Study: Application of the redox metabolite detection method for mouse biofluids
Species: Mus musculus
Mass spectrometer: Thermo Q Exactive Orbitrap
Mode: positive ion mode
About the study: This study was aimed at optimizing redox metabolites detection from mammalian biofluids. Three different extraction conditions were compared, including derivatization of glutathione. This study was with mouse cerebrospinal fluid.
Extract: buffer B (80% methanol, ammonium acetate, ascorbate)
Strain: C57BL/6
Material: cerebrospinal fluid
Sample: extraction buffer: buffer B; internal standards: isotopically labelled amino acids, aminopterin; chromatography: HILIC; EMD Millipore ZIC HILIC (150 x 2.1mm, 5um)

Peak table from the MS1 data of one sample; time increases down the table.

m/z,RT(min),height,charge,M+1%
449.366,11.80,3.1e4,-,-
305.268,11.80,2.9e4,-,-
304.299,11.80,2.9e4,-,-
185.154,11.80,2.2e4,-,-
194.154,11.80,2.1e4,-,-
236.113,11.80,2.1e4,-,-
251.046,11.80,2.0e4,-,-
166.046,11.80,1.8e4,-,-
74.113,11.80,1.6e4,-,-
215.164,11.80,1.6e4,-,-
240.956,11.84,6.0e4,-,-
127.087,11.84,3.2e4,-,-
183.102,11.84,2.8e4,-,-
208.191,11.84,2.0e4,-,-
224.979,11.87,6.5e4,-,-
260.001,11.87,4.8e4,-,-
244.023,11.87,4.7e4,-,-
202.997,11.87,4.3e4,-,-
238.888,11.87,4.2e4,-,-
170.118,11.87,2.6e4,-,-
198.896,11.87,2.4e4,-,-
239.922,11.91,5.4e4,-,-
284.869,11.91,4.9e4,-,-
98.984,11.91,4.7e4,-,-
218.974,11.91,3.8e4,-,-
140.118,11.91,3.4e4,-,-
183.965,11.91,3.2e4,-,-
247.226,11.91,2.9e4,-,-
206.067,11.91,2.5e4,-,-
222.911,11.91,2.4e4,-,-
74.060,11.91,1.8e4,-,-
577.413,11.91,1.7e4,-,-
200.201,11.91,1.6e4,-,-
204.913,11.95,6.1e4,-,-
223.945,11.95,4.0e4,-,-
232.169,11.95,3.4e4,-,-
244.190,11.95,2.8e4,-,-
222.112,11.95,2.7e4,-,-
225.196,11.95,2.4e4,-,-
169.086,11.95,2.1e4,-,-
